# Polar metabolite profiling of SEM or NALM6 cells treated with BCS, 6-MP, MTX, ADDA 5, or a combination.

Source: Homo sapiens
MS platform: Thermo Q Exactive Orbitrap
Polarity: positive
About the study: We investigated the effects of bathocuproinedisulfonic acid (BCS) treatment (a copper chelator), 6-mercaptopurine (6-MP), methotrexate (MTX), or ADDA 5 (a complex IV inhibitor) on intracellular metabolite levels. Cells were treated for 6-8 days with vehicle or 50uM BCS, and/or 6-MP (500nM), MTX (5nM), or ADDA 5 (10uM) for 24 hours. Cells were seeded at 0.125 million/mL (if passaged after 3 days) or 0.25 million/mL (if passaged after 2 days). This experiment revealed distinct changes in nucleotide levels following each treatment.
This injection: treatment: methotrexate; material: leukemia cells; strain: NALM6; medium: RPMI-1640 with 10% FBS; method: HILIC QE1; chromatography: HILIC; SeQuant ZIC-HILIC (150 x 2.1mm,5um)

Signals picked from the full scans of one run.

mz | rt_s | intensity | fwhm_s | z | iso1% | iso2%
170.044 | 607 | 1.0e5 | 102 | - | - | -
325.123 | 607 | 9.4e4 | 24 | - | - | -
342.043 | 607 | 9.2e4 | 29 | - | - | -
221.055 | 607 | 8.3e4 | 15 | - | - | -
602.019 | 607 | 8.1e4 | 10 | - | - | -
102.091 | 607 | 8.1e4 | 16 | - | - | -
205.060 | 607 | 8.0e4 | 16 | - | - | -
199.144 | 607 | 8.0e4 | 40 | - | - | -
116.107 | 607 | 7.8e4 | 13 | - | - | -
170.117 | 607 | 7.6e4 | 11 | - | - | -
147.091 | 607 | 7.5e4 | 34 | - | - | -
280.101 | 607 | 7.2e4 | 34 | - | - | -
227.183 | 607 | 7.0e4 | 15 | - | - | -
125.084 | 609 | 9.2e5 | 36 | - | - | -
124.083 | 609 | 5.4e5 | 8 | - | - | -
288.082 | 609 | 1.2e5 | 19 | - | - | -
175.071 | 609 | 6.7e4 | 16 | - | - | -
124.082 | 610 | 4.2e5 | 24 | - | - | -
286.055 | 610 | 1.6e5 | 13 | - | - | -
356.167 | 610 | 1.4e5 | 87 | - | - | -
338.090 | 610 | 1.2e5 | 15 | - | - | -
233.076 | 610 | 1.0e5 | 53 | - | - | -
139.086 | 610 | 9.5e4 | 60 | - | - | -
368.100 | 610 | 8.9e4 | 31 | - | - | -
335.059 | 610 | 8.7e4 | 11 | - | - | -
211.071 | 610 | 7.2e4 | 26 | - | - | -
308.097 | 612 | 7.8e5 | 19 | 1 | 11 | -
231.011 | 612 | 7.0e5 | 16 | - | - | -
277.066 | 612 | 6.2e5 | 16 | - | - | -
334.076 | 612 | 4.8e5 | 29 | - | - | -
252.992 | 612 | 4.8e5 | 13 | - | - | -
336.103 | 612 | 4.5e5 | 13 | - | - | -
229.045 | 612 | 4.3e5 | 11 | - | - | -
274.055 | 612 | 4.1e5 | 19 | - | - | -
191.066 | 612 | 4.0e5 | 24 | - | - | -
236.076 | 612 | 3.9e5 | 65 | - | - | -
442.062 | 612 | 3.6e5 | 15 | - | - | -
366.102 | 612 | 3.5e5 | 13 | - | - | -
320.060 | 612 | 3.5e5 | 40 | - | - | -
282.081 | 612 | 3.3e5 | 15 | - | - | -
224.076 | 612 | 3.1e5 | 18 | - | - | -
376.098 | 612 | 3.0e5 | 11 | - | - | -
403.118 | 612 | 2.9e5 | 11 | - | - | -
310.076 | 612 | 2.8e5 | 39 | - | - | -
419.113 | 612 | 2.1e5 | 11 | - | - | -
406.097 | 612 | 1.9e5 | 16 | - | - | -
292.066 | 612 | 1.9e5 | 37 | - | - | -
346.124 | 612 | 1.8e5 | 13 | - | - | -
449.104 | 612 | 1.8e5 | 24 | - | - | -
424.108 | 612 | 1.7e5 | 37 | - | - | -
307.076 | 612 | 1.6e5 | 29 | - | - | -
423.124 | 612 | 1.4e5 | 61 | - | - | -
476.033 | 612 | 1.3e5 | 11 | - | - | -
340.114 | 612 | 1.3e5 | 21 | - | - | -
315.081 | 612 | 1.3e5 | 63 | - | - | -
381.170 | 612 | 1.2e5 | 57 | - | - | -
184.081 | 612 | 1.2e5 | 15 | - | - | -
364.086 | 612 | 1.2e5 | 21 | - | - | -
348.092 | 612 | 1.2e5 | 49 | - | - | -
243.061 | 612 | 1.1e5 | 16 | - | - | -
286.139 | 612 | 1.1e5 | 74 | - | - | -
259.056 | 612 | 1.0e5 | 11 | - | - | -
433.108 | 612 | 1.0e5 | 65 | - | - | -
297.100 | 612 | 1.0e5 | 11 | - | - | -
409.108 | 612 | 9.1e4 | 26 | - | - | -
398.092 | 612 | 9.0e4 | 6 | - | - | -
284.098 | 612 | 8.6e4 | 45 | - | - | -
275.039 | 612 | 8.5e4 | 6 | - | - | -
287.087 | 612 | 8.1e4 | 13 | - | - | -
226.055 | 614 | 3.5e5 | 15 | - | - | -
330.045 | 614 | 1.7e5 | 11 | - | - | -
479.113 | 615 | 1.2e5 | 48 | - | - | -
463.118 | 615 | 7.6e4 | 27 | - | - | -
311.107 | 617 | 8.1e4 | 19 | - | - | -
180.050 | 618 | 8.2e4 | 15 | - | - | -
422.035 | 620 | 8.2e5 | 19 | - | - | -
333.092 | 620 | 6.8e5 | 16 | - | - | -
317.061 | 620 | 3.6e5 | 16 | - | - | -
551.952 | 620 | 3.0e5 | 16 | - | - | -
589.043 | 620 | 2.8e5 | 13 | - | - | -
627.948 | 620 | 2.7e5 | 19 | - | - | -
546.998 | 620 | 2.3e5 | 18 | - | - | -
563.922 | 620 | 2.3e5 | 19 | 1 | 46 | 36
200.040 | 620 | 2.2e5 | 23 | - | - | -
759.975 | 620 | 2.1e5 | 21 | - | - | -
154.097 | 620 | 1.6e5 | 99 | - | - | -
461.103 | 620 | 1.4e5 | 21 | - | - | -
431.093 | 620 | 1.2e5 | 47 | - | - | -
567.061 | 620 | 1.2e5 | 10 | - | - | -
753.971 | 620 | 1.1e5 | 15 | - | - | -
216.017 | 620 | 1.1e5 | 18 | - | - | -
426.990 | 620 | 1.1e5 | 16 | - | - | -
545.958 | 620 | 1.0e5 | 11 | - | - | -
601.951 | 620 | 9.6e4 | 10 | - | - | -
525.029 | 620 | 9.5e4 | 11 | - | - | -
97.028 | 620 | 8.8e4 | 10 | - | - | -
227.066 | 620 | 7.2e4 | 11 | - | - | -
172.141 | 620 | 6.4e4 | 6 | - | - | -
124.092 | 622 | 4.4e5 | 11 | - | - | -
344.108 | 622 | 3.9e5 | 15 | - | - | -
